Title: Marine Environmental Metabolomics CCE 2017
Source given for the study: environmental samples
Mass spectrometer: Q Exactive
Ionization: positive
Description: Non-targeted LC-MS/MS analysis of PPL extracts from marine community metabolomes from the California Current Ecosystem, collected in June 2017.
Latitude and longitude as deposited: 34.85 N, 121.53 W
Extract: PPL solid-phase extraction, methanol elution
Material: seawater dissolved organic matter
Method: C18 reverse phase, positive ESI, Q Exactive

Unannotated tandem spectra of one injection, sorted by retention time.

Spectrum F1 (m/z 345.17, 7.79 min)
105.0702 8
107.0857 10
119.0857 9
131.0857 7
145.1016 8
157.1020 10
159.1171 10
161.0963 8
163.0757 8
171.1170 7
173.0967 8
183.1173 9
197.1330 8
211.1120 9
225.1280 10
239.1067 7
239.1434 8
243.1384 8
253.1584 9
267.1387 9
281.1536 13
285.1491 15
299.1639 19
309.1479 9
327.1221 8
327.1594 35
327.1981 8
345.1694 100

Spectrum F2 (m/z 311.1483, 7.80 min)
91.0544 10
107.0857 9
119.0858 12
131.0857 12
133.1015 13
145.1014 11
149.0964 15
159.0810 17
161.0963 10
163.0753 17
173.0962 18
175.1124 11
177.0912 36
187.0757 14
187.1120 9
191.1068 23
201.0913 12
205.0862 100
205.1214 15
209.1170 24
219.1019 32
233.1174 23
247.0965 33
251.1276 39
261.1122 11
279.1226 27
293.1391 12
311.1464 17

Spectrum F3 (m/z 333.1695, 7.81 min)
105.0701 11
107.0857 12
133.1013 11
143.0858 11
145.1012 11
149.0965 15
157.1013 11
159.1174 11
171.1166 14
180.1026 15
185.0962 11
185.1323 16
187.1118 11
213.0915 11
213.1276 15
227.1441 15
241.1579 15
245.1539 12
255.1371 14
259.1697 18
269.1531 27
273.1499 15
273.1852 11
287.1641 61
297.1483 14
315.1588 37
315.1960 20
333.1689 100

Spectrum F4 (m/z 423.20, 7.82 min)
81.0701 74
109.1011 71
121.1014 75
145.1014 78
159.1172 73
161.0962 86
169.1028 72
173.0964 80
187.1119 70
199.1120 70
203.1071 70
215.1071 79
229.1227 69
239.1432 70
257.1178 77
271.1335 75
285.1128 73
285.1476 84
299.1633 79
313.1423 80
327.1590 99
331.1524 74
345.1713 100
359.1858 69
373.1636 96
391.1760 71
391.2682 76
405.1910 98

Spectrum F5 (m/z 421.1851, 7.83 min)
95.0492 8
107.0856 9
123.0805 8
133.1015 9
147.1169 9
189.0910 8
225.1268 8
229.1223 9
241.1225 9
255.1382 12
283.1329 11
297.1486 8
311.1641 8
315.1584 8
325.1432 9
325.1808 8
339.1951 8
343.1544 12
357.1692 10
357.2080 9
361.1646 10
375.1803 8
385.1636 8
385.2017 8
389.1570 12
403.1741 12
403.2132 12
421.1893 100

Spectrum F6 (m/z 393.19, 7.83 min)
119.0856 27
121.1012 29
157.1012 25
159.0806 22
185.0966 21
185.1328 22
211.1125 22
213.1276 23
227.1074 28
227.1437 22
241.1224 27
255.1377 34
269.1542 27
273.1118 23
283.1327 29
287.1635 23
297.1480 33
301.1427 30
315.1589 48
329.1747 38
333.1695 33
343.1542 24
347.1865 23
357.1686 32
361.1256 25
361.1663 27
375.1804 44
393.1902 100

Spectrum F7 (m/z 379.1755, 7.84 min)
145.1015 11
147.0806 11
157.1013 11
171.1168 15
173.0962 11
199.1115 12
213.1277 13
227.1066 11
231.1021 14
231.1389 13
241.1225 17
255.1375 14
269.1535 12
273.1490 14
283.1683 12
287.1643 11
301.1430 23
315.1581 22
315.1956 14
319.1543 15
329.1379 14
333.1696 17
343.1536 14
343.1917 12
347.1487 16
361.1645 22
361.2040 17
379.1742 100

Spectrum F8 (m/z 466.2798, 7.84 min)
84.0446 7
102.0550 12
119.0856 5
124.0759 7
142.0863 8
234.1491 10
353.1769 4
448.2698 100
466.2806 73

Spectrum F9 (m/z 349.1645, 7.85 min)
105.0699 13
107.0856 17
123.0808 17
151.0756 15
157.1008 18
159.1167 16
171.1165 16
173.0961 16
183.1173 14
187.1114 22
201.1269 16
215.1067 20
225.1266 21
229.1227 20
243.1371 21
257.1163 15
257.1530 20
271.1326 21
271.1672 16
285.1519 22
285.1793 22
289.1435 21
289.1788 13
303.1589 21
313.1794 20
331.1536 43
331.1906 40
349.1639 100

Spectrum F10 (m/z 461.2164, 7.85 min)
93.0700 33
95.0856 61
105.0701 30
107.0857 36
109.0649 56
135.0804 25
145.1011 25
147.0807 31
159.0799 25
171.1177 35
173.1326 30
175.0756 61
187.1118 32
201.1271 33
209.1322 26
225.1280 27
241.1227 27
249.1282 25
323.1637 28
351.1588 28
369.1710 32
379.1899 27
383.1858 35
401.1965 28
417.1863 26
425.1953 34
443.2054 100
447.3480 36

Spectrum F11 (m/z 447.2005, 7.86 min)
95.0856 64
107.0856 62
111.0806 33
119.0856 68
121.1019 32
135.0801 35
145.1013 66
157.1015 61
159.1172 61
173.0963 37
189.0917 30
195.1173 29
225.1274 31
239.1080 35
251.1432 35
263.1419 31
277.1591 31
281.1529 32
309.1492 32
327.1586 55
341.1759 72
355.1898 32
365.2114 61
369.1688 77
383.2238 61
415.1748 94
429.1899 100
429.2371 38

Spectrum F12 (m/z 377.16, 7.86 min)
107.0855 7
119.0856 7
159.1169 7
171.1168 8
183.1171 7
199.1118 7
201.1272 7
211.1118 10
215.1069 7
229.1222 8
239.1430 8
257.1165 7
271.1324 7
271.1685 8
281.1526 7
285.1479 7
299.1271 9
299.1634 13
313.1790 10
317.1380 7
317.1751 10
327.1583 7
331.1909 12
341.1750 14
345.1708 7
359.1482 8
359.1853 20
377.1568 100

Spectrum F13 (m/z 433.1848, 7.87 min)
93.0702 7
95.0493 4
95.0856 7
107.0859 7
119.0856 7
121.1016 7
123.0807 4
133.1015 7
135.0809 3
145.1015 8
199.1125 6
227.1071 4
239.1070 6
253.1239 6
267.1400 6
281.1548 6
295.1338 3
309.1505 3
309.1863 7
341.1753 6
355.1554 6
369.1707 7
369.2073 6
397.2034 3
401.1626 8
415.1728 9
415.2180 11
433.1858 100

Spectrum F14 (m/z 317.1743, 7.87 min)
119.0858 13
121.1012 13
143.0857 13
145.1018 21
157.1012 15
159.1169 17
169.1015 14
171.1171 17
183.1168 17
185.1325 13
197.1329 18
199.1115 12
211.1122 18
211.1483 16
215.1074 17
225.1284 14
239.1428 15
243.1387 21
253.1594 17
257.1182 18
257.1544 21
271.1338 12
271.1694 36
281.1541 14
299.1274 19
299.1636 44
299.1998 12
317.1743 100

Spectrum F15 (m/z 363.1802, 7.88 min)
83.0493 19
107.0856 15
119.0858 16
121.1013 14
133.1014 14
157.1018 15
159.1167 17
171.1170 16
173.0967 18
197.1334 19
211.1122 15
215.1071 16
225.1277 13
229.1227 15
239.1432 21
243.1379 22
257.1534 19
271.1327 16
271.1693 24
285.1484 38
299.1636 38
303.1596 23
313.1436 14
317.1753 25
327.1585 19
331.1543 19
345.1701 48
363.1796 100

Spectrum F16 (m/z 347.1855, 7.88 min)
121.1013 12
133.1014 13
143.0858 12
157.1015 13
159.1172 12
171.1169 19
173.0963 15
185.1329 12
187.1120 13
197.1324 12
199.1118 14
209.1329 12
213.1282 13
223.1487 13
227.1071 14
227.1429 12
241.1224 14
269.1165 19
269.1518 19
283.1332 12
283.1688 25
287.1635 14
301.1425 14
301.1792 34
311.1632 14
329.1381 16
329.1747 42
347.1841 100

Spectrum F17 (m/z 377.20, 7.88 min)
107.0857 22
145.1013 24
157.1012 24
171.1169 23
183.1169 20
187.1113 29
211.1125 20
225.1278 21
239.1437 25
243.1390 22
253.1224 22
257.1544 26
271.1323 19
271.1697 25
281.1535 30
285.1843 20
299.1276 33
299.1639 46
313.1797 36
317.1391 22
317.1744 25
331.1902 38
341.1758 36
345.1320 26
345.1699 28
359.1472 26
359.1860 53
377.1970 100

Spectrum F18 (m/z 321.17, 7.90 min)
95.0856 7
107.0857 7
119.0856 10
133.1012 9
145.1008 9
157.1012 8
159.1170 9
171.1172 8
173.0963 8
173.1326 8
175.1120 7
177.0909 7
184.0972 7
187.1116 11
201.0914 7
201.1281 9
215.1436 11
229.1590 7
243.1377 14
257.1536 16
261.1118 10
261.1481 15
275.1639 15
285.1481 11
289.1056 7
303.1586 24
303.1976 13
321.1679 100

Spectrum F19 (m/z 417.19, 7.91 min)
95.0857 8
105.0704 7
109.0649 9
114.0914 9
119.0857 10
123.0806 5
131.1181 4
145.1015 5
149.0963 5
157.1016 5
159.1168 8
169.1006 4
173.0961 5
187.1119 5
197.0964 5
197.1328 4
283.1317 9
297.1471 5
311.1626 7
339.1592 12
353.2123 5
357.1688 9
371.1870 10
381.2071 4
385.1644 8
399.1767 8
399.2188 10
417.1897 100

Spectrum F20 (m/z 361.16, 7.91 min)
107.0856 8
145.1015 8
171.1176 9
173.0966 7
183.1172 8
197.1328 8
199.1120 9
209.1327 9
227.1074 9
240.0894 9
241.1224 13
255.1111 10
255.1380 16
269.1193 9
269.1534 13
283.1331 11
297.1214 12
297.1492 8
297.1847 9
301.1432 16
315.1587 13
315.1958 9
325.1801 10
329.1393 9
329.1754 11
343.1541 18
343.1913 21
361.1632 100

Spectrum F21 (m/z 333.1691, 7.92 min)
93.0701 17
95.0857 13
107.0857 14
119.0858 14
133.1012 18
145.1015 14
157.1014 17
159.1169 16
171.1172 13
185.0961 14
185.1327 16
187.1117 13
199.1119 16
213.1280 17
227.1426 16
241.1231 13
241.1586 14
245.1538 15
255.1386 19
259.1333 16
259.1680 13
269.1539 28
273.1485 20
287.1645 29
297.1481 18
315.1585 42
315.1956 26
333.1688 100

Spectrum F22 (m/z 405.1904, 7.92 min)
93.0699 10
95.0855 10
109.0649 12
119.0859 13
123.0805 10
145.1014 10
157.1017 10
171.1173 10
187.1111 10
225.1275 10
229.1226 10
253.1236 10
267.1385 14
281.1535 11
309.1475 13
313.1792 11
323.2002 11
327.1594 15
341.1745 17
345.1706 12
355.1535 13
359.1871 12
369.1697 10
369.2065 13
373.1651 13
387.1764 18
387.2183 13
405.1896 100

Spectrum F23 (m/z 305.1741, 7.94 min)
107.0854 10
119.0856 11
145.1012 14
157.1012 20
159.1164 14
163.0754 12
171.1163 16
185.0961 12
185.1325 17
187.1124 16
197.1328 16
199.1122 17
199.1483 20
203.1067 12
205.1225 13
217.1224 13
227.1069 14
227.1431 12
231.1009 12
241.1588 22
245.1172 16
245.1535 27
259.1330 11
259.1695 32
269.1532 16
287.1282 10
287.1640 43
305.1742 100

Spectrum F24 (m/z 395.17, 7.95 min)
107.0855 20
109.0649 14
119.0856 18
157.1010 16
171.1172 16
173.0962 16
183.1173 15
187.1121 18
201.0908 16
215.1068 17
239.1073 15
243.1020 14
257.1168 27
271.1324 14
271.1687 16
275.1288 14
285.1472 14
289.1433 20
299.1636 18
303.1222 22
303.1592 14
313.1798 15
317.1383 21
317.1748 17
327.1601 14
359.1467 16
363.1442 30
395.1704 100

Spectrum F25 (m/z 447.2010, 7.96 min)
83.0494 5
95.0491 8
95.0856 9
105.0699 4
107.0855 8
119.0857 4
121.1013 8
123.0803 4
133.1016 9
135.0810 8
143.0854 4
145.1013 4
159.0807 5
173.1322 5
183.1171 8
239.1062 5
265.1562 4
281.1523 4
323.1646 9
355.1905 4
369.1692 9
387.1781 4
401.1946 9
411.2192 4
415.1296 5
415.1735 12
429.1898 12
447.2070 100

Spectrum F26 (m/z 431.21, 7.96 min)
95.0494 9
95.0854 18
97.0649 8
119.0856 20
121.1011 8
123.0806 8
133.1014 8
145.1014 14
149.0965 8
157.1016 9
159.1173 8
163.0759 9
163.1125 16
189.0906 14
201.0912 9
213.1273 8
221.1335 8
297.1818 11
321.1850 9
353.1744 13
367.1904 18
371.1860 13
387.1782 8
395.1832 14
399.1837 8
413.1521 11
413.1952 19
431.2097 100

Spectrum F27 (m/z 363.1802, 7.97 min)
107.0858 15
133.1015 18
143.0705 18
171.1172 19
183.1168 18
187.1120 15
197.1327 21
215.1068 19
225.1282 16
229.1227 22
239.1434 21
243.1024 17
243.1374 16
253.1582 16
257.1535 27
267.1373 16
271.1319 17
271.1695 33
285.1117 15
285.1482 36
299.1637 34
303.1584 19
317.1750 29
327.1584 27
331.1535 24
345.1696 52
345.2068 16
363.1797 100

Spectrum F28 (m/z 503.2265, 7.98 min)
81.0701 9
93.0703 11
95.0858 11
99.0440 8
105.0698 8
107.0856 12
109.0654 10
109.1014 9
119.0854 21
121.1012 8
123.0810 8
131.0856 8
135.0809 23
137.0961 9
145.1012 22
147.1173 9
159.1173 10
161.0956 11
173.0959 11
175.0756 7
177.0913 9
211.1491 10
309.1479 9
439.2083 8
447.3487 14
448.3497 8
485.2155 12
503.2291 100

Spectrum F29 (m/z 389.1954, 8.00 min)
95.0857 8
105.0699 8
107.0858 5
119.0858 9
131.0854 8
145.1004 8
157.1014 13
159.0809 8
161.0965 8
189.0912 8
199.1118 8
215.1445 5
223.1486 8
255.1382 9
269.1174 8
279.1729 8
283.1333 9
283.1683 11
311.1638 9
325.1802 10
329.1737 12
343.1904 17
353.1744 14
357.1697 9
371.1482 9
371.1848 21
371.2244 8
389.1961 100

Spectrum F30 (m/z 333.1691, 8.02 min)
83.0493 11
95.0856 12
107.0857 13
119.0856 15
133.1014 13
135.0805 13
145.1012 13
157.1017 15
159.1171 13
171.1163 16
173.0961 12
175.1120 13
185.1326 17
199.1119 12
199.1484 11
213.1279 14
227.1429 23
241.1592 13
245.1535 14
255.1382 18
269.1532 21
273.1487 22
287.1640 36
297.1487 12
301.1430 14
315.1585 36
315.1958 17
333.1684 100
